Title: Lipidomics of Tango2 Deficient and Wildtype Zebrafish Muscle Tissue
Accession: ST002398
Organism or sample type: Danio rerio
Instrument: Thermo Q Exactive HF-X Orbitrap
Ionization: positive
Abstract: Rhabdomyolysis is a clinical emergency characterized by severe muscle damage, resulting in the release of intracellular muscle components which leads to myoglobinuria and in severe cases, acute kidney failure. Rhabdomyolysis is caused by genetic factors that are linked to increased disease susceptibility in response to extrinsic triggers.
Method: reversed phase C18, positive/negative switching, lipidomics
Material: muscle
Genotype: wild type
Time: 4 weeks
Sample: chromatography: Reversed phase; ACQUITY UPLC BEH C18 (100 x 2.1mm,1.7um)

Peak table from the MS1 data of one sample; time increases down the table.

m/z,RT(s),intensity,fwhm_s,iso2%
529.2421,76,3.2e6,15,-
499.2315,76,3.1e6,18,-
461.2149,76,3.0e6,15,-
527.2261,76,2.9e6,16,-
341.1362,76,2.9e6,12,-
455.2045,76,2.9e6,14,-
535.2521,76,2.8e6,14,-
399.1419,76,2.7e6,14,-
485.2160,76,2.7e6,15,-
399.1780,76,2.6e6,14,-
433.1837,76,2.6e6,15,-
501.2108,76,2.5e6,16,-
327.1204,76,2.5e6,12,-
429.1532,76,2.4e6,13,-
469.1838,76,2.4e6,14,-
575.2837,76,2.3e6,16,-
427.1727,76,2.3e6,14,-
618.4372,76,2.2e6,13,-
605.2573,76,2.2e6,12,-
226.1802,76,2.2e6,9,-
441.1886,77,4.0e6,15,-
441.1517,77,3.4e6,11,-
329.1360,77,3.3e6,12,-
359.1468,77,3.1e6,14,-
457.1263,77,2.9e6,11,-
417.1888,77,2.7e6,15,-
982.5854,77,2.2e6,12,-
501.2467,77,2.2e6,16,-
296.0661,78,2.6e6,13,-
430.2434,80,2.4e6,10,-
502.2439,81,1.0e7,12,-
459.1994,81,7.8e6,15,-
518.2752,81,7.2e6,8,-
713.4220,81,6.2e6,12,-
385.1630,81,5.0e6,15,-
204.1344,81,3.4e6,22,-
996.6010,81,3.1e6,11,-
531.2575,81,2.3e6,18,-
543.2209,81,2.2e6,15,-
457.2203,81,2.2e6,16,-
441.1312,82,2.7e7,14,8
504.2610,82,2.6e6,11,-
513.2475,82,2.6e6,22,-
357.2497,82,2.5e6,25,-
414.2152,84,2.6e6,12,-
518.2486,84,2.5e6,15,-
811.3087,85,6.7e6,11,19
283.1176,85,4.2e6,15,-
369.1691,85,3.4e6,17,-
519.3189,85,2.2e6,10,-
409.1622,87,5.3e7,15,4
404.2068,87,2.5e7,11,3
267.1227,87,9.5e6,11,-
503.3253,87,3.1e6,8,-
446.2539,87,2.2e6,8,-
281.1019,87,2.2e6,11,-
585.3390,88,3.2e6,10,-
451.3733,89,1.0e7,9,-
376.2595,89,8.7e6,11,-
383.3309,89,3.5e6,10,-
255.1591,89,2.9e6,11,-
285.0790,91,1.6e7,11,30
488.2774,94,7.9e6,15,-
868.5162,94,2.6e6,14,-
359.3268,99,2.8e6,18,-
395.1257,99,2.6e6,16,-
387.1931,101,5.0e7,16,3
331.1305,101,2.0e7,16,2
425.1495,101,1.5e7,11,6
409.1754,101,8.8e6,14,4
362.3265,101,7.6e6,27,-
490.2932,101,7.2e6,17,-
505.2222,101,2.4e6,18,-
394.2952,101,2.3e6,13,-
240.2322,104,1.5e7,18,-
850.5429,104,1.1e7,15,16
518.3147,104,9.2e6,10,-
272.2585,104,5.7e6,15,-
559.1731,104,4.6e6,21,12
327.0780,104,2.3e6,14,-
381.2513,104,2.3e6,17,-
343.2956,105,4.2e6,15,-
425.7749,105,2.3e6,13,-
420.3107,108,6.4e6,15,-
304.2999,108,3.7e6,25,-
543.1780,108,2.4e6,21,-
538.2907,109,2.0e7,18,-
554.2646,109,1.6e7,19,-
385.3174,109,5.9e6,12,-
522.3167,109,3.8e6,11,-
479.2166,109,3.5e6,18,-
504.3084,110,5.6e6,18,-
498.2980,110,3.5e6,18,-
1033.6266,112,5.6e6,8,-
454.3297,113,2.2e6,44,-
474.2616,115,8.8e6,14,-
333.2423,115,7.9e6,15,-
492.3086,115,7.8e6,19,7
382.2739,115,6.0e6,15,-
371.1981,115,4.5e6,19,-
